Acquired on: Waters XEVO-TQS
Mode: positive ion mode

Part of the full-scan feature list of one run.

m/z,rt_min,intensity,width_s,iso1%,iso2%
486.338,3.53,3.0e7,46,54,-
457.978,3.53,3.0e7,42,-,-
486.464,3.53,2.9e7,48,47,-
486.086,3.53,2.4e7,50,48,-
459.554,3.53,1.8e7,42,-,-
459.680,3.53,1.5e7,40,-,-
459.617,3.53,1.4e7,46,-,-
487.661,3.53,1.3e7,34,-,-
487.598,3.53,1.3e7,38,-,-
265.246,3.53,1.1e7,52,-,-
264.300,3.56,4.2e7,54,-,-
263.607,3.56,3.3e7,58,-,-
280.058,3.56,1.5e7,40,-,-
457.852,3.56,1.2e7,40,-,-
265.120,3.56,1.2e7,54,-,-
264.931,3.56,1.1e7,52,-,-
172.526,3.56,8.2e6,98,-,-
264.111,3.59,4.4e7,56,31,-
263.796,3.59,4.2e7,56,-,-
156.074,3.59,2.8e7,16,-,-
155.948,3.59,2.8e7,14,-,-
156.137,3.59,2.8e7,14,-,-
156.011,3.59,2.7e7,14,-,-
155.885,3.59,2.7e7,14,-,-
156.263,3.59,2.6e7,14,-,-
155.759,3.59,2.6e7,14,-,-
156.200,3.59,2.6e7,14,-,-
155.822,3.59,2.5e7,16,-,-
155.633,3.59,2.5e7,12,-,-
155.696,3.59,2.4e7,14,-,-
156.326,3.59,2.4e7,14,-,-
155.570,3.59,2.0e7,14,-,-
156.389,3.59,1.6e7,14,-,-
280.373,3.59,1.2e7,38,-,-
279.616,3.59,1.1e7,32,-,-
189.356,3.59,1.1e7,100,-,-
155.507,3.59,1.1e7,8,-,-
265.057,3.63,1.1e7,52,-,-
265.372,3.63,1.0e7,50,-,-
299.596,3.63,9.9e6,44,-,-
223.141,3.66,2.3e7,22,-,-
223.078,3.66,2.1e7,22,-,-
223.204,3.66,2.1e7,20,-,-
223.394,3.66,1.8e7,20,-,-
223.331,3.66,1.8e7,26,-,-
223.268,3.66,1.8e7,24,-,-
280.247,3.66,1.5e7,38,-,-
279.932,3.66,1.5e7,40,-,-
279.869,3.66,1.5e7,42,-,-
299.786,3.66,1.5e7,46,-,-
279.995,3.66,1.4e7,40,-,-
279.806,3.66,1.3e7,36,-,-
279.680,3.66,1.2e7,38,-,-
264.805,3.66,1.1e7,54,-,-
264.868,3.66,1.0e7,56,-,-
221.503,3.69,3.5e7,16,-,-
486.275,3.69,3.0e7,46,38,-
486.590,3.69,2.9e7,48,-,-
486.653,3.69,2.8e7,48,42,-
486.023,3.69,2.1e7,46,-,-
486.905,3.69,1.6e7,44,-,-
299.975,3.69,1.5e7,52,-,-
223.457,3.69,1.3e7,14,-,-
279.743,3.69,1.2e7,38,-,-
299.660,3.69,1.2e7,46,-,-
487.346,3.69,1.2e7,48,-,-
458.230,3.73,4.3e7,46,-,-
458.545,3.73,3.9e7,48,-,-
457.915,3.73,2.2e7,46,-,-
458.986,3.73,1.6e7,50,-,-
459.302,3.73,1.5e7,54,-,-
487.472,3.73,1.2e7,46,-,-
359.724,3.76,5.3e7,40,-,-
458.608,3.76,3.9e7,44,-,-
229.445,3.76,1.9e7,10,-,-
362.308,3.76,1.8e7,54,-,-
362.497,3.76,1.7e7,52,-,-
459.428,3.76,1.5e7,48,-,-
228.877,3.79,3.1e7,10,-,-
229.129,3.79,3.0e7,12,-,-
229.003,3.79,2.8e7,12,-,-
228.814,3.79,2.8e7,12,-,-
229.255,3.79,2.7e7,12,-,-
229.192,3.79,2.7e7,12,-,-
229.318,3.79,2.7e7,12,-,-
228.940,3.79,2.7e7,12,-,-
229.066,3.79,2.7e7,12,-,-
229.382,3.79,2.6e7,10,-,-
228.751,3.79,2.4e7,12,-,-
228.688,3.79,2.1e7,12,-,-
228.625,3.79,1.9e7,12,-,-
334.325,3.83,3.0e7,50,-,-
334.514,3.83,2.8e7,52,-,-
334.640,3.83,2.3e7,52,-,-
226.923,3.89,5.2e7,20,-,-
227.238,3.89,4.9e7,22,-,-
227.302,3.89,4.8e7,20,-,-
226.797,3.89,4.7e7,22,-,-
227.365,3.89,4.4e7,20,-,-
226.734,3.89,4.2e7,22,-,-
247.282,3.89,4.2e7,20,-,-
178.956,3.89,2.8e7,16,38,-
179.082,3.89,2.8e7,18,-,-
178.892,3.89,2.8e7,18,-,-
178.766,3.89,2.6e7,16,-,-
178.829,3.89,2.6e7,18,-,-
282.516,3.89,2.3e7,62,-,-
178.703,3.89,2.2e7,18,-,-
197.046,3.89,1.8e7,18,-,-
228.121,3.89,8.9e6,10,-,-
228.058,3.89,8.8e6,12,-,-
227.112,3.93,5.6e7,22,19,-
226.986,3.93,5.4e7,18,39,-
227.175,3.93,5.3e7,22,-,-
246.652,3.93,5.2e7,22,-,-
227.049,3.93,5.2e7,22,30,-
226.860,3.93,4.8e7,22,-,-
247.156,3.93,4.3e7,22,-,-
247.219,3.93,4.1e7,20,-,-
247.345,3.93,4.1e7,20,-,-
246.715,3.93,4.1e7,20,-,-
246.841,3.93,4.1e7,22,-,-
247.093,3.93,4.1e7,22,-,-
283.146,3.93,4.0e7,28,-,-
282.894,3.93,3.9e7,24,-,-
283.209,3.93,3.9e7,26,-,-
283.083,3.93,3.9e7,24,-,-
226.671,3.93,3.8e7,20,-,-
283.020,3.93,3.8e7,26,29,-
282.957,3.93,3.8e7,24,42,-
283.272,3.93,3.7e7,24,-,-
227.428,3.93,3.7e7,20,23,-
246.778,3.93,3.6e7,24,-,-
282.831,3.93,3.6e7,28,-,-
282.768,3.93,3.6e7,24,-,-
247.408,3.93,3.5e7,20,-,-
282.642,3.93,3.4e7,26,-,-
283.335,3.93,3.2e7,28,-,-
179.145,3.93,3.2e7,16,-,-
282.705,3.93,3.1e7,28,-,-
179.208,3.93,3.1e7,16,-,-
282.579,3.93,3.0e7,34,-,-
226.608,3.93,3.0e7,22,-,-
179.019,3.93,2.9e7,18,-,-
244.446,3.93,2.7e7,18,-,-
179.271,3.93,2.6e7,20,-,-
283.398,3.93,2.5e7,26,-,-
179.334,3.93,2.5e7,18,-,-
209.211,3.93,2.4e7,18,-,-
209.148,3.93,2.4e7,18,-,-
209.022,3.93,2.4e7,18,-,-
361.930,3.93,2.3e7,58,-,-
178.640,3.93,2.3e7,18,-,-
361.993,3.93,2.2e7,48,-,-
247.471,3.93,2.2e7,20,-,-
209.085,3.93,2.2e7,18,-,-
208.896,3.93,2.2e7,16,-,-
208.959,3.93,2.2e7,16,-,-
209.337,3.93,2.1e7,20,-,-
209.274,3.93,2.1e7,18,-,-
197.172,3.93,2.0e7,16,-,-
178.577,3.93,2.0e7,18,-,-
208.833,3.93,2.0e7,20,-,-
196.983,3.93,2.0e7,18,-,-
197.235,3.93,2.0e7,16,-,-
208.770,3.93,1.9e7,18,-,-
208.707,3.93,1.9e7,18,-,-
179.397,3.93,1.8e7,18,-,-
209.400,3.93,1.8e7,14,-,-
196.857,3.93,1.8e7,14,-,-
197.361,3.93,1.7e7,14,-,-
196.920,3.93,1.7e7,18,-,-
197.298,3.93,1.6e7,16,-,-
196.794,3.93,1.6e7,14,-,-
226.545,3.93,1.5e7,22,-,-
208.644,3.93,1.5e7,14,-,-
196.731,3.93,1.5e7,14,-,-
196.668,3.93,1.3e7,12,-,-
196.605,3.93,1.2e7,8,-,-
208.581,3.93,1.2e7,12,-,-
197.424,3.93,1.2e7,12,-,-
209.463,3.93,1.1e7,8,-,-
228.184,3.93,8.6e6,8,-,-
228.247,3.93,8.3e6,12,-,-
362.434,3.96,1.9e7,54,-,-
197.109,3.96,1.8e7,18,-,-
362.560,3.96,1.8e7,44,-,-
362.119,3.96,1.8e7,54,-,-
362.056,3.96,1.7e7,54,-,-
362.623,3.96,1.5e7,46,-,-
244.005,3.96,1.1e7,8,-,-
244.131,3.96,1.0e7,8,-,-
244.320,3.96,9.7e6,8,-,-
240.349,3.96,9.7e6,26,-,-
334.451,3.99,3.4e7,40,-,-
240.286,3.99,1.2e7,24,-,-
240.097,3.99,1.2e7,20,-,-
240.412,3.99,1.2e7,20,-,-
240.223,3.99,9.9e6,24,-,-
240.160,3.99,9.6e6,32,-,-
240.538,3.99,8.9e6,20,-,-
84.527,3.99,7.6e6,22,-,-
305.332,4.03,3.5e7,62,-,-
334.577,4.03,2.8e7,48,-,-
294.113,4.03,2.7e7,44,-,-
293.798,4.03,2.3e7,44,-,-
293.861,4.03,2.2e7,44,-,-
294.428,4.03,1.8e7,42,-,-
293.609,4.03,1.7e7,42,-,-
293.546,4.03,1.1e7,24,-,-
331.677,4.06,3.6e7,40,-,-
305.458,4.06,3.5e7,48,-,-
305.269,4.06,3.4e7,60,31,-
305.395,4.06,3.4e7,58,-,-
305.521,4.06,3.2e7,44,-,-
334.388,4.06,3.1e7,52,-,-
334.009,4.06,3.1e7,48,-,-
305.584,4.06,2.8e7,42,-,-
294.239,4.06,2.5e7,42,-,-
294.176,4.06,2.5e7,44,-,-
294.365,4.06,2.3e7,42,-,-
294.302,4.06,2.3e7,44,-,-
305.647,4.06,2.2e7,46,-,-
151.031,4.06,1.1e7,22,-,-
97.198,4.06,9.6e6,34,-,-
168.933,4.06,9.0e6,30,-,-
293.987,4.09,2.5e7,44,57,-
293.924,4.09,2.3e7,42,-,-
293.735,4.09,2.1e7,44,-,-
293.672,4.09,1.9e7,44,-,-
84.590,4.09,9.8e6,30,-,-
303.693,4.13,2.6e7,34,-,-
294.050,4.13,2.4e7,46,-,-
174.417,4.13,1.1e7,82,-,-
150.842,4.13,9.2e6,22,-,-
151.283,4.13,8.8e6,28,-,-
114.533,4.13,8.2e6,24,-,-
151.220,4.16,1.0e7,16,-,-
96.883,4.16,9.1e6,34,-,-
150.779,4.16,9.0e6,38,-,-
96.693,4.16,8.6e6,24,-,-
150.653,4.16,8.2e6,14,-,-
173.913,4.20,1.8e7,162,-,-
189.167,4.20,1.8e7,42,-,-
174.291,4.20,1.8e7,160,-,-
173.724,4.20,1.7e7,128,-,-
188.600,4.20,1.4e7,146,-,-
168.870,4.20,1.0e7,26,-,-
169.311,4.20,9.9e6,18,-,-
169.248,4.20,9.3e6,18,-,-
97.261,4.20,9.1e6,36,-,-
174.228,4.23,1.9e7,162,-,-
173.787,4.23,1.7e7,160,-,-
173.598,4.23,1.5e7,114,-,-
173.535,4.23,1.2e7,100,-,-
168.996,4.23,1.0e7,32,-,-
169.059,4.23,9.4e6,28,-,-
150.590,4.23,9.0e6,34,-,-
168.744,4.23,8.9e6,16,-,-
173.850,4.26,1.9e7,166,-,-
264.616,4.26,9.2e6,24,-,-
265.309,4.26,8.8e6,12,-,-
174.480,4.26,8.6e6,18,-,-
96.756,4.26,8.6e6,32,-,-
188.852,4.30,2.0e7,40,-,-
174.039,4.30,1.9e7,162,-,-
174.102,4.30,1.8e7,166,-,-
174.165,4.30,1.8e7,166,-,-
188.663,4.30,1.6e7,140,-,-
174.354,4.30,1.5e7,203,-,-
188.537,4.30,1.2e7,82,-,-
265.183,4.30,8.8e6,28,-,-
265.120,4.30,8.4e6,26,-,-
188.978,4.33,1.9e7,44,-,-
173.976,4.33,1.9e7,164,-,-
173.661,4.33,1.6e7,160,-,-
264.931,4.33,8.6e6,20,-,-
300.101,4.36,2.7e7,32,30,-
189.230,4.36,1.8e7,76,-,-
188.726,4.36,1.6e7,156,-,-
300.479,4.36,1.5e7,32,-,-
265.372,4.36,7.5e6,12,-,-
299.912,4.40,2.3e7,34,-,-
377.308,4.40,1.3e7,56,-,-
377.245,4.40,1.1e7,60,-,-
377.182,4.40,1.1e7,62,-,-
376.741,4.40,9.8e6,32,-,-
376.804,4.40,9.7e6,38,-,-
265.057,4.40,9.6e6,22,-,-
320.900,4.40,8.7e6,20,-,-
264.805,4.40,8.5e6,18,-,-
300.353,4.43,2.6e7,32,-,-
300.038,4.43,2.4e7,44,42,-
300.164,4.43,2.4e7,36,-,-
300.227,4.43,2.4e7,38,-,-
299.849,4.43,2.3e7,34,-,-
300.290,4.43,2.3e7,48,-,-
299.786,4.43,2.1e7,36,-,-
299.723,4.43,2.0e7,46,-,-
300.416,4.43,1.8e7,36,-,-
188.915,4.43,1.8e7,42,-,-
188.789,4.43,1.8e7,46,-,-
189.293,4.43,1.6e7,112,-,-
189.356,4.43,1.2e7,66,-,-
376.930,4.43,1.2e7,64,-,-
376.993,4.43,1.1e7,64,-,-
377.056,4.43,1.1e7,52,-,-
376.867,4.43,1.1e7,58,-,-
96.946,4.43,9.9e6,40,-,-
376.678,4.43,9.8e6,14,-,-
96.819,4.43,9.4e6,32,-,-
264.742,4.43,8.6e6,18,-,-
264.994,4.43,8.4e6,24,-,-
264.679,4.43,7.9e6,16,-,-
299.975,4.46,2.6e7,30,-,-
189.041,4.46,2.0e7,42,-,-
189.104,4.46,1.9e7,42,-,-
299.660,4.46,1.9e7,42,-,-
279.680,4.46,1.6e7,70,-,-
377.119,4.46,1.1e7,60,-,-
377.371,4.46,9.4e6,36,-,-
321.152,4.46,9.3e6,32,-,-
280.247,4.50,1.8e7,70,-,-
279.932,4.50,1.8e7,70,-,-
280.184,4.50,1.8e7,70,-,-
299.596,4.50,1.5e7,52,-,-
280.499,4.50,8.5e6,32,-,-
280.121,4.53,2.0e7,70,-,-
279.869,4.53,1.8e7,68,-,-
279.743,4.53,1.7e7,66,-,-
280.373,4.53,1.6e7,68,-,-
281.570,4.53,1.5e7,90,-,-
305.773,4.53,8.2e6,58,-,-
282.012,4.56,3.0e7,90,-,-
282.390,4.56,2.4e7,88,-,-
281.633,4.56,2.1e7,92,-,-
280.058,4.56,2.0e7,68,-,-
282.453,4.56,2.0e7,74,-,-
279.806,4.56,1.8e7,70,-,-
280.310,4.56,1.8e7,70,-,-
280.436,4.56,1.3e7,66,-,-
279.553,4.56,1.0e7,66,-,-
173.409,4.56,8.2e6,24,-,-
282.075,4.60,3.0e7,90,-,-
281.949,4.60,2.9e7,90,-,-
281.886,4.60,2.8e7,88,-,-
282.201,4.60,2.8e7,88,-,-
282.264,4.60,2.7e7,92,-,-
282.327,4.60,2.6e7,92,-,-
281.822,4.60,2.6e7,90,-,-
281.759,4.60,2.6e7,90,-,-
324.114,4.60,1.6e7,46,-,-
324.177,4.60,1.6e7,42,-,-
324.240,4.60,1.6e7,32,-,-
323.862,4.60,1.4e7,24,-,-
323.988,4.60,1.4e7,48,-,-
324.303,4.60,1.3e7,34,-,-
324.366,4.60,1.3e7,24,-,-
324.429,4.60,1.1e7,14,-,-
323.736,4.60,1.1e7,16,-,-
208.959,4.60,1.1e7,14,-,-
209.337,4.60,1.0e7,14,-,-
208.896,4.60,1.0e7,22,-,-
209.211,4.60,9.8e6,10,-,-
208.833,4.60,9.4e6,12,-,-
209.274,4.60,9.3e6,16,-,-
209.085,4.60,9.3e6,24,-,-
209.148,4.60,9.1e6,24,-,-
323.610,4.60,8.6e6,8,-,-
324.051,4.63,1.5e7,38,-,-
323.925,4.63,1.3e7,36,-,-
323.799,4.63,1.2e7,20,-,-
321.089,4.63,9.3e6,58,-,-
226.986,4.66,5.5e7,8,-,-
114.596,4.66,5.4e7,10,-,-
227.049,4.66,5.2e7,8,-,-
227.238,4.66,5.2e7,8,-,-
113.462,4.66,5.2e7,8,-,-
227.112,4.66,5.0e7,8,-,-
115.416,4.66,5.0e7,8,-,-
226.860,4.66,4.8e7,8,-,-
227.302,4.66,4.8e7,8,-,-
226.923,4.66,4.8e7,8,-,-
227.175,4.66,4.6e7,8,-,-
227.365,4.66,4.6e7,8,-,-
226.797,4.66,4.6e7,8,-,-
226.734,4.66,4.3e7,8,-,-
299.092,4.66,4.2e7,22,-,-
298.966,4.66,3.9e7,20,44,-
298.777,4.66,3.9e7,22,-,-
226.671,4.66,3.8e7,8,-,-
227.428,4.66,3.7e7,8,-,-
299.218,4.66,3.7e7,22,-,-
299.281,4.66,3.7e7,22,-,-
299.344,4.66,3.5e7,20,-,-
298.651,4.66,3.4e7,20,-,-
226.608,4.66,3.0e7,8,-,-
299.407,4.66,2.5e7,22,-,-
323.673,4.66,9.2e6,12,-,-
321.026,4.66,8.6e6,18,-,-
